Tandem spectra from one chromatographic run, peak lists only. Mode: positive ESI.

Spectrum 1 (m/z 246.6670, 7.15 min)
171.001 (27)
176.100 (34)
185.129 (72)
186.995 (23)
188.112 (39)
194.138 (31)
203.141 (83)
204.133 (35)
212.147 (100)
213.148 (41)
221.135 (36)
221.156 (51)
233.088 (23)
237.108 (33)
243.112 (36)
245.062 (36)
245.089 (23)
245.151 (33)

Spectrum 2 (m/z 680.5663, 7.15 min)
175.114 (22)
182.116 (20)
202.880 (19)
205.121 (20)
216.125 (24)
315.158 (21)
333.276 (24)
341.263 (43)
353.286 (39)
359.279 (46)
366.396 (23)
368.292 (100)
368.791 (35)
395.291 (22)
498.210 (19)
515.425 (64)
515.924 (58)
516.449 (23)

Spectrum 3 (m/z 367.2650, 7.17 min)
194.133 (14)
201.094 (13)
273.157 (19)
294.822 (21)
302.891 (11)
309.177 (16)
311.157 (14)
314.755 (13)
329.228 (17)
335.277 (25)
337.281 (10)
350.284 (4)
351.241 (14)
359.783 (14)
363.994 (9)
365.138 (45)
365.277 (11)
367.264 (100)

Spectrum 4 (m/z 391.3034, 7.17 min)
112.058 (18)
166.074 (22)
190.133 (25)
203.140 (28)
215.134 (57)
224.141 (34)
231.194 (19)
233.143 (17)
241.137 (26)
242.135 (20)
358.275 (19)
359.279 (39)
359.780 (100)
360.280 (26)
360.778 (17)
368.296 (46)
369.303 (18)
377.157 (18)

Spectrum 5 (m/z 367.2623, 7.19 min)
201.093 (9)
299.247 (10)
303.108 (9)
305.242 (7)
310.157 (9)
311.201 (7)
343.263 (2)
346.191 (15)
365.285 (12)
367.265 (100)

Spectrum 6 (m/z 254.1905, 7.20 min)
95.082 (5)
97.103 (5)
109.097 (5)
135.115 (4)
139.994 (5)
167.141 (3)
170.097 (5)
171.135 (5)
208.030 (6)
210.125 (7)
211.208 (5)
212.142 (6)
218.978 (4)
239.052 (4)
251.156 (7)
254.191 (100)

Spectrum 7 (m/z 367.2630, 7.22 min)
170.152 (11)
194.135 (16)
212.150 (12)
240.096 (16)
254.892 (15)
307.261 (13)
315.255 (10)
316.096 (8)
324.254 (7)
324.320 (14)
324.362 (9)
327.277 (13)
350.898 (11)
365.253 (11)
365.299 (13)
367.266 (100)

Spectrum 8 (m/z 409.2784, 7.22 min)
80.951 (27)
139.014 (17)
157.003 (21)
172.996 (32)
173.981 (16)
188.993 (16)
201.058 (22)
209.066 (25)
224.097 (14)
304.196 (20)
361.212 (20)
371.234 (33)
378.335 (19)
379.068 (22)
389.298 (17)
391.313 (13)
407.302 (41)
409.278 (100)

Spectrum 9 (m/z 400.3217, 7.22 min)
163.112 (18)
177.126 (20)
194.975 (10)
195.065 (16)
219.176 (100)
220.180 (23)
286.214 (8)
303.241 (13)
309.203 (9)
342.265 (10)
367.263 (14)
369.254 (24)
372.241 (10)
386.992 (3)
389.293 (13)

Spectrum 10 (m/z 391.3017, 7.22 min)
149.023 (19)
164.130 (36)
192.962 (19)
215.127 (21)
234.132 (24)
271.087 (32)
275.088 (27)
328.163 (23)
350.777 (22)
354.134 (22)
357.756 (20)
359.275 (22)
360.284 (20)
368.286 (100)
368.788 (21)
369.294 (23)
389.254 (20)
389.280 (23)

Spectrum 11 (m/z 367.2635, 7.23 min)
114.093 (29)
157.126 (21)
192.966 (23)
224.095 (25)
278.910 (7)
285.095 (26)
325.228 (36)
336.180 (30)
350.286 (24)
350.386 (24)
359.784 (50)
365.166 (32)
365.236 (25)
365.295 (22)
367.269 (100)

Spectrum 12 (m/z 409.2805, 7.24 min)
137.019 (10)
138.991 (16)
172.998 (49)
285.012 (10)
306.248 (10)
328.039 (8)
363.303 (7)
364.326 (9)
369.078 (15)
391.237 (8)
407.304 (11)
409.278 (100)

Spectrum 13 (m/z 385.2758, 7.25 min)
88.049 (13)
132.992 (16)
134.105 (16)
143.014 (13)
157.029 (30)
160.014 (16)
231.214 (14)
250.156 (16)
291.104 (12)
301.886 (10)
323.296 (13)
325.220 (10)
341.212 (13)
354.753 (12)
359.281 (13)
361.295 (14)
369.263 (16)
385.275 (100)

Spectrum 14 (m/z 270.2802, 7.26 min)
115.956 (4)
158.155 (3)
159.158 (5)
197.181 (3)
209.194 (4)
210.977 (4)
211.211 (5)
214.141 (4)
233.223 (5)
251.231 (8)
253.217 (3)
270.279 (100)

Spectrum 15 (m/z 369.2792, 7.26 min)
101.071 (33)
109.088 (20)
195.093 (24)
213.995 (18)
227.197 (20)
230.252 (25)
307.264 (23)
308.016 (18)
309.280 (19)
317.126 (22)
317.283 (21)
320.901 (18)
354.146 (19)
357.145 (21)
359.275 (47)
359.775 (33)
367.264 (86)
369.279 (100)

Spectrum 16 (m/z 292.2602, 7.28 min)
222.082 (9)
228.193 (12)
235.118 (8)
245.971 (8)
257.749 (3)
292.261 (100)

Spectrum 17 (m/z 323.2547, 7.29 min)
137.073 (30)
138.034 (12)
173.058 (25)
195.136 (25)
221.184 (28)
249.223 (28)
263.230 (8)
265.146 (11)
305.204 (25)
305.253 (53)
305.289 (48)
321.240 (100)
321.276 (45)

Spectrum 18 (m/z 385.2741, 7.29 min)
101.884 (12)
143.014 (21)
157.028 (21)
190.946 (14)
197.132 (21)
272.064 (18)
273.068 (22)
286.055 (19)
291.033 (20)
311.116 (13)
319.691 (23)
349.313 (14)
360.172 (13)
360.292 (19)
366.155 (15)
369.279 (16)
383.284 (12)
385.274 (100)

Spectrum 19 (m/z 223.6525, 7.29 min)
93.008 (100)
134.979 (56)
160.098 (60)
185.123 (91)
195.126 (18)
212.136 (45)
220.758 (32)
222.109 (16)

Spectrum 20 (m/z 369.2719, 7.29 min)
98.056 (13)
191.103 (13)
198.120 (14)
224.138 (11)
242.144 (22)
267.194 (11)
315.112 (10)
317.199 (12)
327.211 (13)
335.313 (10)
335.758 (11)
336.106 (9)
341.240 (12)
347.181 (10)
350.179 (15)
363.402 (12)
367.264 (39)
369.268 (100)

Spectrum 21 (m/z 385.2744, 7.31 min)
143.013 (24)
209.017 (9)
210.970 (5)
223.122 (12)
234.094 (14)
263.227 (12)
290.081 (12)
341.243 (15)
352.293 (15)
364.276 (13)
372.826 (13)
383.282 (65)
383.328 (3)
383.405 (11)
385.280 (100)

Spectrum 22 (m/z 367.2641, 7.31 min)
133.082 (9)
153.090 (8)
224.136 (15)
305.249 (11)
326.138 (6)
328.238 (10)
333.333 (8)
349.209 (14)
350.264 (14)
365.141 (8)
365.263 (9)
365.343 (8)
367.266 (100)

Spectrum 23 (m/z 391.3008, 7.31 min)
194.130 (29)
211.061 (24)
224.130 (41)
266.978 (23)
335.154 (24)
341.779 (29)
355.306 (21)
356.181 (22)
359.284 (100)
359.782 (27)
359.885 (28)
360.425 (33)
368.289 (88)
368.792 (36)
369.271 (44)
371.252 (24)
377.299 (28)
389.249 (31)

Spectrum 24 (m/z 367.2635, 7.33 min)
163.048 (6)
305.211 (5)
305.255 (8)
332.856 (8)
333.240 (14)
334.305 (2)
336.224 (2)
349.324 (6)
359.272 (11)
365.132 (8)
365.267 (10)
365.307 (10)
367.262 (100)

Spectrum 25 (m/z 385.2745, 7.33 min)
116.998 (30)
143.012 (48)
151.106 (30)
297.278 (13)
312.883 (32)
340.067 (17)
351.218 (15)
351.804 (17)
351.936 (24)
369.244 (17)
385.270 (100)

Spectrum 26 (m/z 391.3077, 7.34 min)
194.132 (41)
212.144 (18)
219.035 (25)
234.139 (16)
234.751 (21)
243.128 (16)
341.275 (24)
350.283 (16)
351.275 (28)
353.287 (37)
359.284 (60)
359.791 (20)
359.886 (22)
362.924 (18)
368.281 (100)
368.795 (23)
377.301 (22)
389.266 (16)

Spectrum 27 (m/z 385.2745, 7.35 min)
143.022 (13)
157.032 (9)
206.091 (16)
344.196 (8)
345.222 (9)
351.798 (9)
363.942 (3)
364.808 (8)
383.158 (7)
383.260 (6)
385.272 (100)

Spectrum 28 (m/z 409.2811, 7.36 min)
126.079 (13)
154.981 (11)
159.022 (16)
171.014 (17)
172.995 (25)
249.102 (14)
260.887 (5)
309.127 (21)
326.767 (21)
391.162 (14)
391.346 (12)
407.297 (30)
409.275 (100)

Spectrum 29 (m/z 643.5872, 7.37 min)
106.979 (4)
121.015 (7)
137.013 (9)
153.001 (7)
155.018 (3)
157.011 (4)
171.014 (88)
172.014 (12)
189.021 (5)
215.101 (5)
343.224 (4)
361.273 (3)
377.263 (4)
391.304 (47)
392.302 (9)
542.389 (4)
578.162 (3)
643.588 (100)

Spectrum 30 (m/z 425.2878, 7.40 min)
190.985 (6)
209.100 (6)
217.149 (2)
231.159 (4)
288.923 (7)
359.247 (2)
378.259 (9)
378.868 (5)
382.333 (4)
387.367 (5)
399.786 (4)
400.163 (3)
405.267 (3)
423.315 (4)
425.287 (100)

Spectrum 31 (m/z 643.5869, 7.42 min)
112.988 (3)
121.012 (5)
137.004 (7)
153.002 (10)
155.023 (13)
171.014 (48)
172.018 (8)
187.913 (3)
189.022 (3)
336.674 (3)
347.262 (5)
378.301 (3)
391.304 (39)
392.305 (21)
393.299 (5)
395.185 (2)
407.303 (7)
643.586 (100)

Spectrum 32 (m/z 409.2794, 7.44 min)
138.007 (10)
156.998 (11)
171.012 (20)
172.993 (8)
174.004 (10)
195.161 (10)
364.824 (7)
365.217 (2)
365.261 (9)
387.276 (7)
392.271 (7)
407.030 (4)
407.270 (12)
407.299 (9)
409.280 (100)

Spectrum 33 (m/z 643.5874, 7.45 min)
111.115 (7)
121.014 (6)
153.003 (7)
155.024 (7)
171.011 (25)
172.014 (5)
175.066 (3)
285.146 (3)
321.245 (4)
327.146 (3)
362.271 (3)
369.878 (3)
391.303 (35)
392.305 (7)
393.320 (3)
407.309 (4)
510.131 (3)
643.586 (100)

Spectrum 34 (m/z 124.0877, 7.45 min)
123.091 (15)
124.039 (23)
124.087 (100)
124.230 (5)

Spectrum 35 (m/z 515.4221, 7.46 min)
224.137 (26)
237.107 (22)
242.096 (26)
250.973 (26)
302.212 (25)
309.237 (24)
341.294 (20)
350.292 (30)
359.784 (37)
359.909 (19)
368.287 (100)
368.779 (33)
410.988 (18)
434.202 (18)
468.315 (17)
493.421 (21)
499.394 (19)
515.419 (54)

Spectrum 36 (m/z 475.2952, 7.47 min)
171.017 (11)
239.113 (8)
251.048 (100)
292.233 (13)
307.108 (27)
308.112 (12)
309.916 (10)
363.174 (61)
363.274 (10)
364.178 (13)
419.234 (79)
420.223 (9)
433.341 (9)
437.241 (7)
447.519 (7)
453.220 (11)
473.312 (18)
475.291 (67)

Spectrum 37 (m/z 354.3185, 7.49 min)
95.015 (3)
97.102 (2)
113.026 (5)
131.093 (4)
147.083 (9)
313.294 (14)
314.293 (6)
329.287 (3)
331.303 (100)
332.303 (27)
333.313 (3)
349.313 (19)
350.313 (6)
354.317 (91)

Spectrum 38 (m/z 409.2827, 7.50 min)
133.084 (12)
154.982 (23)
155.980 (11)
171.009 (10)
172.992 (43)
174.002 (10)
189.088 (12)
191.026 (9)
195.015 (11)
213.060 (12)
222.195 (9)
224.098 (17)
237.147 (13)
251.132 (11)
333.174 (9)
354.749 (7)
407.280 (12)
409.280 (100)

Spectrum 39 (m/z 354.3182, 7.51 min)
85.047 (2)
95.017 (5)
97.113 (2)
113.084 (2)
115.057 (3)
117.075 (6)
139.078 (2)
145.104 (3)
147.084 (3)
313.291 (16)
314.294 (5)
331.303 (100)
332.306 (17)
333.308 (7)
339.285 (2)
349.313 (17)
350.314 (7)
354.319 (78)

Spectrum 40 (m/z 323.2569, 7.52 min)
83.010 (31)
110.029 (21)
123.114 (41)
125.024 (31)
137.056 (17)
203.876 (14)
266.916 (24)
281.160 (5)
282.225 (33)
289.173 (28)
303.266 (23)
305.247 (28)
311.719 (5)
319.879 (3)
321.198 (18)
323.256 (100)

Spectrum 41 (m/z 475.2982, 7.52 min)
167.113 (14)
190.042 (14)
251.044 (96)
303.140 (13)
307.106 (100)
307.141 (13)
307.157 (12)
308.106 (13)
325.132 (23)
335.252 (20)
363.175 (89)
364.174 (41)
392.311 (14)
419.235 (76)
420.237 (47)
420.271 (14)
473.282 (18)
475.305 (57)

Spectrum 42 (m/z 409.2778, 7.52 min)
125.094 (13)
138.985 (21)
139.985 (20)
156.138 (17)
157.003 (17)
171.010 (14)
172.991 (41)
175.025 (12)
181.033 (8)
290.063 (11)
345.120 (11)
374.142 (11)
377.309 (17)
387.266 (9)
391.337 (17)
407.266 (10)
407.321 (9)
409.276 (100)

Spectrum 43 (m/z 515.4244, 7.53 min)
149.033 (31)
181.157 (21)
212.144 (49)
215.127 (32)
233.108 (23)
350.394 (29)
351.279 (57)
356.121 (34)
359.283 (62)
359.356 (27)
359.785 (22)
364.148 (30)
368.293 (100)
368.440 (23)
368.792 (44)
405.266 (52)
463.216 (35)
483.153 (28)

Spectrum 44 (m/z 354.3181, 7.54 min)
81.076 (5)
95.017 (6)
97.051 (5)
99.059 (5)
117.071 (12)
131.087 (25)
149.096 (5)
159.128 (5)
272.888 (5)
313.295 (30)
315.302 (11)
326.671 (6)
331.304 (100)
332.304 (29)
333.313 (7)
337.228 (6)
349.316 (14)
354.317 (77)

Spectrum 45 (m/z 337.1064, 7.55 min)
83.085 (23)
123.038 (18)
225.187 (22)
335.261 (79)
335.306 (19)
337.104 (100)

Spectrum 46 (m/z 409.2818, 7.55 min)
122.985 (11)
137.016 (13)
138.989 (14)
151.076 (17)
155.019 (10)
156.984 (11)
172.989 (17)
190.998 (12)
211.042 (12)
354.843 (5)
387.249 (13)
407.346 (14)
409.278 (100)

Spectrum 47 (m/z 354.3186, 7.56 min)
95.015 (5)
97.105 (3)
107.054 (3)
113.079 (4)
127.092 (5)
131.089 (7)
135.087 (3)
145.104 (3)
147.085 (3)
159.124 (3)
313.290 (19)
314.298 (8)
331.304 (94)
332.302 (12)
333.301 (4)
349.317 (21)
350.312 (3)
354.320 (100)

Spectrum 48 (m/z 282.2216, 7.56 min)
101.059 (5)
107.086 (4)
109.100 (2)
113.134 (3)
121.101 (2)
170.099 (2)
207.216 (2)
210.134 (2)
211.134 (4)
222.221 (2)
223.212 (2)
225.224 (2)
225.903 (1)
241.133 (3)
250.130 (2)
265.253 (4)
280.260 (2)
282.221 (100)

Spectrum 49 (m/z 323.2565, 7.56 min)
83.003 (25)
84.015 (27)
123.038 (27)
131.089 (35)
137.131 (38)
139.033 (27)
213.090 (27)
221.188 (28)
235.233 (5)
275.220 (10)
321.244 (23)
321.272 (16)
323.257 (100)

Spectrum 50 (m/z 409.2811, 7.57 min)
138.988 (15)
153.005 (14)
154.984 (15)
156.998 (21)
171.022 (11)
172.992 (22)
191.001 (25)
251.185 (21)
265.217 (17)
298.241 (16)
319.178 (17)
344.202 (6)
369.296 (13)
391.301 (4)
407.189 (13)
407.297 (25)
407.351 (15)
409.282 (100)

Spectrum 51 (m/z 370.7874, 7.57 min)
99.051 (76)
166.077 (83)
196.956 (44)
203.141 (100)
233.138 (35)
259.193 (38)
300.881 (48)
309.164 (59)
324.851 (34)
331.298 (66)
335.285 (41)
351.154 (57)
354.311 (80)
355.066 (72)
355.302 (58)
356.178 (41)
359.438 (83)
359.933 (57)

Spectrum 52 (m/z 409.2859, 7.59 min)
137.010 (20)
155.985 (19)
173.003 (22)
176.003 (23)
285.063 (26)
334.174 (15)
354.234 (6)
393.270 (24)
409.286 (100)

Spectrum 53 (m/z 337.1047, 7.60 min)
123.041 (4)
167.062 (17)
221.154 (17)
249.164 (9)
258.860 (10)
277.246 (12)
319.219 (12)
335.185 (7)
335.249 (100)
335.290 (20)
337.103 (93)

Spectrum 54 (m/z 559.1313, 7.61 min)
224.065 (8)
225.063 (2)
269.001 (3)
281.055 (3)
300.147 (3)
301.053 (2)
301.222 (3)
301.261 (2)
336.208 (2)
357.063 (6)
358.073 (2)
360.024 (2)
371.102 (5)
372.102 (5)
373.101 (5)
374.101 (6)
430.090 (2)
559.132 (100)

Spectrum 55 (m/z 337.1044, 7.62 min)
227.205 (9)
258.241 (4)
263.158 (15)
317.191 (11)
319.128 (7)
326.903 (20)
331.212 (19)
335.253 (54)
335.306 (63)
337.101 (100)

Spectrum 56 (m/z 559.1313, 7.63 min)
223.063 (3)
224.061 (2)
225.059 (2)
283.053 (2)
285.021 (1)
299.070 (1)
300.060 (1)
301.215 (5)
302.055 (1)
355.068 (2)
356.077 (2)
357.067 (3)
358.068 (2)
371.099 (2)
372.106 (2)
373.097 (9)
374.098 (2)
559.132 (100)

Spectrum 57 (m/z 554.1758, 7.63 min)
207.030 (7)
223.063 (62)
224.064 (16)
225.045 (31)
267.003 (17)
267.997 (8)
281.051 (11)
283.031 (6)
285.013 (22)
297.083 (19)
299.064 (36)
300.063 (10)
355.070 (61)
356.074 (19)
357.066 (11)
371.101 (100)
372.099 (35)
373.093 (29)

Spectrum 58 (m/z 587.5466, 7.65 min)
114.028 (9)
147.085 (8)
239.242 (10)
240.919 (6)
258.830 (6)
305.242 (7)
307.218 (6)
317.250 (8)
331.303 (10)
332.235 (6)
402.295 (6)
429.245 (6)
431.329 (7)
569.531 (100)
570.529 (35)
571.463 (8)
571.532 (7)
587.542 (8)

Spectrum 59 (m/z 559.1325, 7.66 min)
223.067 (9)
225.050 (11)
226.058 (13)
237.140 (18)
239.005 (12)
247.111 (12)
267.021 (16)
355.268 (13)
356.154 (12)
357.069 (17)
372.107 (14)
373.105 (26)
374.082 (12)
403.292 (12)
417.250 (12)
526.483 (13)
533.831 (12)
559.134 (100)

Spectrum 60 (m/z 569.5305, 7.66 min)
123.114 (16)
131.084 (22)
190.988 (20)
202.990 (11)
213.189 (11)
222.985 (21)
265.144 (11)
283.828 (12)
292.871 (7)
311.284 (20)
427.309 (12)
492.803 (13)
551.422 (9)
553.488 (15)
555.137 (21)
567.314 (10)
569.529 (100)

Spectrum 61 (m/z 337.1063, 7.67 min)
193.087 (17)
197.110 (30)
230.920 (6)
264.924 (11)
281.092 (16)
288.271 (17)
292.100 (11)
296.204 (19)
317.240 (18)
318.273 (7)
335.246 (18)
335.291 (24)
335.314 (25)
337.104 (100)

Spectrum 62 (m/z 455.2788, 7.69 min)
171.008 (6)
174.081 (9)
269.795 (6)
315.160 (14)
371.216 (5)
372.221 (17)
420.208 (10)
453.245 (6)
455.278 (100)

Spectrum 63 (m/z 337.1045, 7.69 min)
125.023 (9)
151.143 (9)
207.205 (8)
240.227 (8)
249.144 (7)
335.184 (7)
335.217 (13)
335.254 (17)
335.294 (13)
337.105 (100)

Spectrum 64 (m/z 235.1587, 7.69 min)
171.981 (54)
176.048 (34)
199.033 (52)
209.126 (23)
212.143 (68)
221.150 (100)
222.139 (8)

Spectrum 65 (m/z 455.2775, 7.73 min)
117.091 (5)
221.038 (3)
222.910 (4)
256.260 (1)
279.231 (4)
281.196 (5)
297.177 (7)
328.147 (5)
371.217 (23)
372.255 (4)
373.249 (2)
373.884 (2)
391.166 (5)
435.293 (3)
455.277 (100)

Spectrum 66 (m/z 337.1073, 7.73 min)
203.132 (12)
277.180 (9)
293.126 (6)
317.854 (8)
319.303 (16)
335.151 (12)
335.219 (11)
335.292 (31)
337.104 (100)

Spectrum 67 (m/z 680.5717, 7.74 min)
215.131 (49)
242.143 (30)
317.093 (32)
341.272 (77)
350.275 (45)
351.273 (31)
352.273 (29)
353.286 (52)
354.292 (30)
359.285 (86)
368.284 (42)
369.285 (47)
426.271 (31)
515.419 (100)
515.924 (78)
516.430 (30)
631.462 (40)
677.944 (41)

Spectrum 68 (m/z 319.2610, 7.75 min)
258.229 (7)
303.205 (2)
317.247 (12)
319.258 (100)

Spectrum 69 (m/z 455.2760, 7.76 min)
156.952 (11)
233.166 (7)
291.081 (8)
316.863 (8)
372.222 (9)
388.262 (6)
419.384 (6)
453.240 (7)
455.275 (100)

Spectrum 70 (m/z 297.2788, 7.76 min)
83.083 (31)
183.177 (26)
252.914 (32)
256.252 (47)
257.278 (36)
274.280 (30)
279.260 (19)
281.247 (43)
283.040 (32)
297.276 (100)

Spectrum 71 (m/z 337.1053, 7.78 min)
80.947 (15)
280.184 (13)
308.119 (19)
319.737 (5)
335.256 (11)
335.276 (10)
335.311 (12)
337.109 (100)

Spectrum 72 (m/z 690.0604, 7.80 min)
155.012 (23)
180.968 (28)
215.087 (24)
220.008 (20)
241.130 (28)
260.949 (21)
331.300 (56)
376.729 (22)
392.318 (20)
394.313 (21)
464.233 (20)
503.310 (22)
514.407 (20)
523.914 (25)
524.407 (100)
526.929 (21)
573.825 (22)
687.795 (23)

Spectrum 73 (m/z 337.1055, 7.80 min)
89.058 (26)
123.118 (10)
125.021 (18)
159.131 (22)
174.009 (11)
191.101 (21)
296.151 (17)
319.257 (19)
335.229 (27)
337.105 (100)

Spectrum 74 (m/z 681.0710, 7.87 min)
122.011 (19)
215.138 (23)
244.141 (23)
337.385 (17)
342.772 (36)
350.774 (17)
353.287 (52)
359.285 (100)
359.780 (22)
360.291 (21)
368.279 (23)
368.788 (31)
369.288 (49)
369.782 (23)
515.431 (42)
515.932 (60)
643.581 (27)
666.497 (23)

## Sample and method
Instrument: maXis
This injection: method: C18 reverse phase, ESI positive, maXis; run type: blank
Dataset: Shiseido skin samples
Keywords: skin, beauty products
Accession: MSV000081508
